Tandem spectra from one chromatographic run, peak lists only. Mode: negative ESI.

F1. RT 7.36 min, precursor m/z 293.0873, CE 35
100.9930:25 | 130.8688:65 | 160.9885:100 | 191.0880:23 | 203.0471:21 | 205.2242:18 | 221.1946:24 | 233.1825:10
236.2197:26 | 237.1127:7 | 245.1367:9 | 247.0871:19 | 248.9549:74 | 249.7894:23 | 263.0628:15 | 265.0287:15
275.1996:7 | 277.6948:12

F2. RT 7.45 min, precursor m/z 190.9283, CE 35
84.9822:5 | 93.0257:5 | 111.0371:3 | 127.0010:5 | 146.8933:100 | 173.0709:8

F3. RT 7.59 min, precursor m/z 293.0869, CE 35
97.0747:23 | 100.8793:22 | 113.1492:18 | 131.1139:21 | 160.9775:96 | 175.0585:10 | 218.8158:16 | 221.1543:28
223.2555:21 | 233.1743:52 | 236.0229:13 | 242.9024:10 | 247.0974:62 | 249.0741:89 | 262.9129:31 | 274.9749:100
276.9446:11 | 278.0758:15

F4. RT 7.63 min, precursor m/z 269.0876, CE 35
106.9422:2 | 116.8815:4 | 148.9119:28 | 151.0434:26 | 159.0157:7 | 176.1046:2 | 183.0822:15 | 197.1467:8
201.1069:12 | 213.0518:2 | 223.0448:100 | 225.2296:66 | 226.2662:10 | 227.1213:13 | 241.1524:5 | 251.0655:23

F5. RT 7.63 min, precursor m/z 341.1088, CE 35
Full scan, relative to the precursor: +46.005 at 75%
137.1358:4 | 142.8868:5 | 179.0434:100 | 191.1224:2 | 207.2498:7 | 253.1332:13 | 254.9546:3 | 267.0541:4
269.0957:8 | 278.8114:25 | 286.1982:5 | 295.0802:49 | 296.9297:89 | 297.8645:8 | 312.8524:3 | 323.0631:29
323.6761:4 | 324.9340:4

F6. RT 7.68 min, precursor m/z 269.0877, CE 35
107.0293:3 | 149.0312:30 | 151.0852:17 | 158.8943:3 | 162.9800:7 | 169.0100:6 | 181.0442:8 | 183.0516:15
197.1258:3 | 201.0915:18 | 202.0628:5 | 223.0228:92 | 224.2049:12 | 225.1312:100 | 226.1248:9 | 227.1149:21
241.0349:4 | 250.7952:18

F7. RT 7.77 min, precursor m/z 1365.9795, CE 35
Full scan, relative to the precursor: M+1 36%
1006.2852:3 | 1106.0770:19 | 1205.9653:100

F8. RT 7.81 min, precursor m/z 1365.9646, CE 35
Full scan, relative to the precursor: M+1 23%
1105.7177:12 | 1205.8367:100

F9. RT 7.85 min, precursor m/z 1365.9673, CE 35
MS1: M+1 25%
1106.0366:31 | 1205.8407:100

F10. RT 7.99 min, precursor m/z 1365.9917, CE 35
1105.7393:12 | 1186.2742:28 | 1205.8074:100

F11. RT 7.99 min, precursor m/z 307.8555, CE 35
163.0152:16 | 185.9282:3 | 218.0087:5 | 256.7787:3 | 261.2057:2 | 263.9329:100 | 279.1868:3 | 291.8193:4

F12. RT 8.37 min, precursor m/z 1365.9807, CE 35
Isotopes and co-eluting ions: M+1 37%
1006.0812:4 | 1205.9275:100

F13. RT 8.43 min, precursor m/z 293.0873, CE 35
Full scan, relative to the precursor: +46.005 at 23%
87.0054:11 | 130.9900:17 | 160.9214:37 | 163.0891:12 | 173.0437:20 | 203.0493:28 | 205.0977:45 | 221.2666:67
222.1357:15 | 233.1774:18 | 236.2322:28 | 236.9389:12 | 246.9495:62 | 249.1443:100 | 251.0667:25 | 262.9110:18
265.1922:10 | 275.0503:28

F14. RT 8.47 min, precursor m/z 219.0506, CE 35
125.1664:15 | 131.1399:4 | 157.8383:3 | 172.9832:80 | 175.0384:100 | 177.1048:5 | 186.9428:4 | 190.9821:27
200.9048:12 | 202.9473:4

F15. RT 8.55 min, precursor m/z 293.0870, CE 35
131.0799:7 | 143.0967:8 | 161.0059:100 | 165.0887:14 | 172.8590:8 | 203.0696:41 | 221.0515:46 | 225.1094:10
233.2532:46 | 236.2834:29 | 246.8300:14 | 249.0950:72 | 251.0160:12 | 262.8305:25 | 265.0626:32 | 274.9136:91
277.8618:12 | 280.9890:17

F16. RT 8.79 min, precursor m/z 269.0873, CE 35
106.9491:5 | 148.9455:27 | 150.9168:14 | 159.0437:6 | 169.1442:4 | 182.9975:13 | 195.8953:4 | 197.1441:5
201.1509:20 | 209.0186:4 | 223.0446:100 | 224.0934:7 | 225.0993:98 | 225.9850:16 | 227.0644:12 | 239.0911:4
241.2567:10 | 251.1235:21

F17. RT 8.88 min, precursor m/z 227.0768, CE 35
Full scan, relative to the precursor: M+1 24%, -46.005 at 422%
181.0007:100 | 208.9213:17

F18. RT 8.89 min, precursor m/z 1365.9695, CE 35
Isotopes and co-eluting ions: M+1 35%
1106.1113:11 | 1205.8271:100 | 1343.5380:34

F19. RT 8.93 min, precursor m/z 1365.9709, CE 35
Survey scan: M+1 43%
1105.8958:10 | 1205.1829:6 | 1205.8381:100

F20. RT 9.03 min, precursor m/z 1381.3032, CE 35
1323.1185:100

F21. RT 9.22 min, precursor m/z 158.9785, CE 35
114.8627:100 | 130.9221:8

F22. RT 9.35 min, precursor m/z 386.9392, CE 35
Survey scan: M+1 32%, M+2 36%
273.0094:100

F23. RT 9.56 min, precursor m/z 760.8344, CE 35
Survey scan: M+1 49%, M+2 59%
402.9079:5 | 418.9767:4 | 516.7215:11 | 532.7192:26 | 646.6970:100

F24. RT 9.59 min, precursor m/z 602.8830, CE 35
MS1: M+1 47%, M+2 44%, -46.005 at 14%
489.0583:3 | 556.8049:100 | 558.8439:3

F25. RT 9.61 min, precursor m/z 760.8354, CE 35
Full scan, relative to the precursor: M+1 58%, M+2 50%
289.0391:2 | 402.9160:6 | 418.9464:4 | 516.8781:10 | 532.7676:22 | 646.7195:100

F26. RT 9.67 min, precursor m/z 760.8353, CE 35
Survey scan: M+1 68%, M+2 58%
288.9236:3 | 402.9093:4 | 403.9533:2 | 404.9732:2 | 418.9724:4 | 516.8898:6 | 517.8881:7 | 518.8517:10
532.7606:18 | 533.8206:11 | 534.9261:15 | 646.7294:36 | 647.7776:55 | 648.7537:100

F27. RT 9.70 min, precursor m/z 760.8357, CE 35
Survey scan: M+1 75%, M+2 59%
288.9529:4 | 402.8438:5 | 403.9092:2 | 404.9944:4 | 418.8123:7 | 516.8845:6 | 517.8376:7 | 518.7844:13
532.8417:17 | 533.8804:11 | 534.7593:15 | 632.8096:3 | 646.7380:41 | 647.9322:66 | 648.7469:100

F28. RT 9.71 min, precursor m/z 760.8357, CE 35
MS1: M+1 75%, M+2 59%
288.9570:2 | 402.8384:4 | 404.0084:3 | 418.8593:4 | 516.8347:6 | 517.9524:11 | 532.7924:18 | 533.8570:15
646.7015:46 | 647.8251:100

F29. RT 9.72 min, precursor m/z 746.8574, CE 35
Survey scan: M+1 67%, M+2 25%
289.0152:4 | 402.8733:10 | 404.0011:3 | 405.0322:4 | 502.1720:2 | 502.8517:4 | 516.7684:28 | 517.8350:19
518.8799:33 | 630.7631:36 | 631.9266:61 | 632.7698:100

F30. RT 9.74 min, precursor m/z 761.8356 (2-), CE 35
402.8313:5 | 403.8985:3 | 419.0262:3 | 516.7795:5 | 517.8168:10 | 532.8663:15 | 533.8409:16 | 646.7388:41
647.6623:100

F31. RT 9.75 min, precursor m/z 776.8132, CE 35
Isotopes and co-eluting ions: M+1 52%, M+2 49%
418.9200:5 | 532.7854:14 | 548.8748:11 | 646.8461:3 | 662.6902:100

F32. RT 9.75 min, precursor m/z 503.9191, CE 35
158.9726:3 | 272.9604:20 | 274.0317:30 | 275.0202:29 | 276.0194:17 | 387.1375:11 | 388.0411:46 | 388.9088:54
389.9346:100

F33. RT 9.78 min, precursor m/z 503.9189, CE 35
158.9672:3 | 272.9356:22 | 274.0222:39 | 274.9718:39 | 276.0554:19 | 387.0713:7 | 387.9535:59 | 389.0562:80
389.9937:100

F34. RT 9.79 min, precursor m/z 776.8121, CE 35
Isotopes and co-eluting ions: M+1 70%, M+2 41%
418.9689:6 | 532.7923:16 | 548.7534:13 | 646.8211:5 | 662.6977:100

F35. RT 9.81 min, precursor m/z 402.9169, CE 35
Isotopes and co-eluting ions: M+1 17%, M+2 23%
273.0699:4 | 288.9427:100

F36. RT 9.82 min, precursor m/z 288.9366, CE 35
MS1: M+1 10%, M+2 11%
158.9702:9 | 174.9070:100 | 244.9719:27

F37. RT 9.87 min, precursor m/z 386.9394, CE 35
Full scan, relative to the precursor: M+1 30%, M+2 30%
272.9545:100

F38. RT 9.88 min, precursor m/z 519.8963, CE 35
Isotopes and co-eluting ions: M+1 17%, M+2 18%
273.1685:2 | 274.0291:3 | 275.0437:6 | 276.1025:4 | 289.0864:10 | 289.9808:7 | 290.9746:8 | 292.0843:3
403.0658:26 | 404.0550:75 | 404.8931:90 | 405.8835:100 | 474.8743:2

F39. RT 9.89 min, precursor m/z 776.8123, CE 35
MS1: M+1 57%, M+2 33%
418.8772:3 | 419.8815:3 | 532.9030:8 | 533.8702:14 | 548.7395:8 | 549.8272:6 | 647.9407:4 | 662.7555:36
663.7985:100

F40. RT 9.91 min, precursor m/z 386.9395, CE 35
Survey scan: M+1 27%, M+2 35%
272.9775:100

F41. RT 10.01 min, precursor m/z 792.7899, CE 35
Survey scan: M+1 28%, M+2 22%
418.9023:3 | 434.8347:3 | 532.9070:3 | 548.7388:14 | 564.7966:5 | 662.6812:9 | 678.6420:100

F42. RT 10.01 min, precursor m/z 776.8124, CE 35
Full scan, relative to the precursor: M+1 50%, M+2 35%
418.8525:6 | 420.9388:2 | 434.9948:3 | 532.7780:7 | 533.8877:6 | 534.8375:14 | 548.7850:12 | 549.8443:2
550.8648:8 | 648.6575:8 | 662.7287:47 | 663.9104:29 | 664.7356:100

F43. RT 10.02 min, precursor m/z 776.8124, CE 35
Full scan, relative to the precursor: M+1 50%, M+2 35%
304.8077:2 | 418.8270:6 | 419.9277:2 | 532.8814:13 | 533.8411:17 | 548.8123:14 | 549.8925:10 | 647.8557:5
662.8979:73 | 663.7518:100

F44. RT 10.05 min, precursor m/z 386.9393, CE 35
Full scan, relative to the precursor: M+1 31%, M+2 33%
258.0525:2 | 272.9332:48 | 274.0164:100 | 330.9165:2

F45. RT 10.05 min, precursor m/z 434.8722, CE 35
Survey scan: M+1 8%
304.9914:100

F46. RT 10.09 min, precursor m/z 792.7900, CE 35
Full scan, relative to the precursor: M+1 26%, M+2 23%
418.9670:2 | 434.9378:3 | 532.9005:3 | 548.7733:15 | 564.9048:5 | 646.7107:2 | 662.8052:11 | 678.7012:100

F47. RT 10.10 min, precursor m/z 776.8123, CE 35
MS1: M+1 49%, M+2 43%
418.9065:4 | 518.9030:2 | 532.8284:7 | 533.9862:5 | 534.8895:13 | 548.7824:10 | 549.7532:4 | 550.7983:6
648.8364:8 | 662.7296:51 | 663.8295:39 | 664.8172:100

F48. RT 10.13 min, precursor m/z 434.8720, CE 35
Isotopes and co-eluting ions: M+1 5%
288.9261:2 | 305.0103:100

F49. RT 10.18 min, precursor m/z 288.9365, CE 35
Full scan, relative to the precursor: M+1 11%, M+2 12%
159.9292:3 | 160.9608:7 | 174.9651:100 | 175.9368:14 | 176.9937:12 | 245.9723:10 | 246.9164:21

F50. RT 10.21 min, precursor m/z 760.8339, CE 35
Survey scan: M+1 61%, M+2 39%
288.9834:2 | 402.7222:3 | 419.0219:2 | 516.7307:16 | 532.8331:15 | 646.2421:13 | 646.8661:100 | 686.7913:2
715.0245:2

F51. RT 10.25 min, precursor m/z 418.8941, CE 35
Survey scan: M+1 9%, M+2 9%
273.0462:38 | 274.9698:7 | 288.8997:3 | 289.9961:9 | 291.0273:22 | 304.8894:100 | 305.9745:25 | 307.0086:21
346.9219:4 | 376.8720:3

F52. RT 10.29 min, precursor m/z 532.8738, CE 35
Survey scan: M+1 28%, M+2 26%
174.9403:3 | 273.0293:7 | 275.0206:5 | 289.0189:6 | 290.8083:14 | 304.9834:8 | 386.9636:39 | 389.0038:9
404.9235:12 | 418.9055:100 | 420.0267:23 | 420.8876:95 | 461.0127:4 | 488.7856:14 | 490.1269:3 | 490.9508:4
516.2011:2 | 517.0256:2

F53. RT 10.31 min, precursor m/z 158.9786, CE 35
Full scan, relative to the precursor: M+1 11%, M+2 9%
114.9480:100 | 130.9142:7

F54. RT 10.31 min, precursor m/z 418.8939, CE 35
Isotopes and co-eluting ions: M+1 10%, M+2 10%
273.0580:81 | 273.9933:2 | 275.0365:11 | 290.2662:9 | 291.1179:33 | 304.9889:100 | 306.0106:12 | 307.0090:32
346.9557:2 | 374.1781:3 | 374.9822:11 | 376.8636:3 | 392.7929:2 | 402.8192:2

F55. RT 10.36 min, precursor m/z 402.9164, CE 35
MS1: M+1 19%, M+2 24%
273.0466:4 | 288.9283:100 | 384.9427:2

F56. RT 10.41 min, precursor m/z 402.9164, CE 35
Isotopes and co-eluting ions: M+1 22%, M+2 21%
272.9881:6 | 288.9785:100 | 357.0327:6 | 385.0291:4

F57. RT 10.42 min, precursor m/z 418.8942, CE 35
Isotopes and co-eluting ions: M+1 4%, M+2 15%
273.0480:15 | 289.0520:29 | 304.9252:100 | 354.9732:3 | 372.9864:7 | 401.0104:4

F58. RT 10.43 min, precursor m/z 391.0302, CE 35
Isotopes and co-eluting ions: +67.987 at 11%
131.1266:4 | 159.0212:5 | 174.9889:100 | 261.1631:10 | 275.0167:6 | 277.1274:53 | 317.0538:2 | 345.1309:31
346.7609:18 | 373.0748:14

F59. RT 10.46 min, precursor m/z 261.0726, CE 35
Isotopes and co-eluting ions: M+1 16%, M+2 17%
140.9318:2 | 197.1174:5 | 215.1185:100 | 217.0017:4 | 233.0826:25

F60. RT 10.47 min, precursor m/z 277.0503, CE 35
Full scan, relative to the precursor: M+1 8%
147.0451:14 | 156.9506:17 | 160.9252:5 | 175.0688:6 | 183.0560:5 | 192.8136:3 | 201.0596:6 | 212.9526:4
226.8994:7 | 229.1559:11 | 231.0569:100 | 232.9409:18 | 246.8560:3 | 249.0629:22 | 259.0959:11

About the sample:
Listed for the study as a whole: Petroselinum crispum, blank sample
Instrument: LTQ-FT (Thermo Fisher Scientific)
Run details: tissue: shoot; treatment: greenhouse grown, 15N labeled; organism: Petroselinum crispum
Project: LC-MS analysis of parsley
Repository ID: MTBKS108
